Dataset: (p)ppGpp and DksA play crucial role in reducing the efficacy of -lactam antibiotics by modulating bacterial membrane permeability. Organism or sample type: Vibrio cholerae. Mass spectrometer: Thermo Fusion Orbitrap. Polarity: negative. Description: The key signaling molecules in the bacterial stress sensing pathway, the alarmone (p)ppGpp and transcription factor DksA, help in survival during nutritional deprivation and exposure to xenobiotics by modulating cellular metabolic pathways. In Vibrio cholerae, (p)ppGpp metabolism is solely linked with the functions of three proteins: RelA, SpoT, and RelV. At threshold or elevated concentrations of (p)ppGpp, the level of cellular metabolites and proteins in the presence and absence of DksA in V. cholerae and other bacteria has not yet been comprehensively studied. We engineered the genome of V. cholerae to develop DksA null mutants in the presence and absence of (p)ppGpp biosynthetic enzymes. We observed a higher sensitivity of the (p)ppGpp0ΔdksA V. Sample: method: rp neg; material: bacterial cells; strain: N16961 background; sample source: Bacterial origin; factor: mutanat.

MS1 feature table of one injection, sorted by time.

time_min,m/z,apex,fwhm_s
8.26,391.8969,2.1e4,140
8.26,180.8996,1.5e4,323
8.26,302.9912,9.6e3,59
8.26,248.9993,9.2e3,30
8.26,599.8713,8.3e3,98
8.26,363.0287,7.9e3,64
8.26,275.0160,7.7e3,25
8.26,576.8640,6.9e3,85
8.26,447.9187,5.9e3,66
8.26,192.9589,5.9e3,16
8.26,357.9946,5.8e3,20
8.26,128.9496,5.6e3,23
8.26,320.9817,5.4e3,11
8.29,372.9017,8.3e3,78
8.29,346.9974,7.6e3,53
8.32,319.0025,2.7e4,67
8.32,291.9864,1.1e4,20
8.32,198.9316,7.2e3,34
8.32,232.9844,5.8e3,11
8.32,302.8994,5.0e3,14
8.35,309.9969,3.0e4,25
8.35,349.0131,1.5e4,67
8.35,230.9889,1.1e4,25
8.35,282.9779,1.1e4,27
8.35,205.0294,7.0e3,74
8.38,293.0068,3.0e4,25
8.38,208.9843,2.2e4,27
8.38,325.9883,1.1e4,32
8.38,166.9243,9.8e3,191
8.38,237.0357,9.5e3,39
8.38,412.8990,7.9e3,122
8.38,393.9756,7.2e3,28
8.38,321.9969,7.2e3,25
8.38,387.1147,7.1e3,78
8.38,644.8515,4.6e3,12
8.41,224.9957,3.9e4,37
8.41,145.0869,3.8e4,9
8.41,171.1026,3.5e4,9
8.41,206.9887,3.5e4,16
8.41,304.9868,3.1e4,57
8.41,236.9793,1.6e4,34
8.41,334.9976,1.5e4,64
8.41,243.1240,1.4e4,7
8.41,261.0167,1.2e4,34
8.41,422.9910,9.0e3,21
8.41,127.0011,6.1e3,27
8.44,268.9852,3.0e4,34
8.44,204.9894,2.1e4,32
8.44,317.9515,7.7e3,44
8.44,159.1025,7.4e3,14
8.44,364.9879,6.4e3,18
8.46,395.9088,2.4e4,193
8.46,255.9220,2.0e4,142
8.46,274.9962,2.0e4,39
8.46,543.2133,1.5e4,71
8.46,170.9874,1.4e4,60
8.46,272.9806,1.1e4,43
8.46,94.9249,9.9e3,89
8.46,277.9952,9.8e3,48
8.46,354.0030,9.8e3,35
8.46,142.9924,8.1e3,66
8.46,225.0156,7.0e3,41
8.46,476.8745,6.3e3,12
8.46,172.8678,6.2e3,14
8.49,121.9439,3.2e4,252
8.49,327.9213,2.3e4,174
8.49,350.9285,1.8e4,176
8.49,463.8962,1.7e4,147
8.49,531.8836,1.3e4,124
8.49,408.8872,8.2e3,80
8.49,303.0272,8.1e3,39
8.49,347.0337,8.0e3,37
8.49,154.9924,8.0e3,51
8.49,262.9952,7.9e3,35
8.49,298.8876,7.1e3,73
8.49,217.0094,5.6e3,21
8.52,360.2394,2.5e4,11
8.52,255.0263,2.0e4,44
8.52,186.9988,1.6e4,62
8.52,418.9160,1.4e4,83
8.52,253.0106,1.4e4,62
8.52,352.9882,1.2e4,34
8.52,159.0074,8.8e3,74
8.52,351.0286,6.1e3,20
8.55,215.9218,2.3e4,101
8.55,307.0026,2.2e4,37
8.55,379.9312,1.6e4,119
8.55,232.9148,1.4e4,119
8.55,251.0114,1.1e4,55
8.55,181.9174,1.0e4,108
8.55,315.0275,9.7e3,55
8.55,370.8867,7.0e3,28
8.55,283.0213,6.4e3,62
8.55,142.0508,6.0e3,9
8.58,288.9917,3.3e4,71
8.58,306.9823,3.0e4,28
8.58,257.0019,2.2e4,48
8.58,447.1298,2.2e4,7
8.58,236.9957,2.0e4,57
8.58,174.9987,1.7e4,18
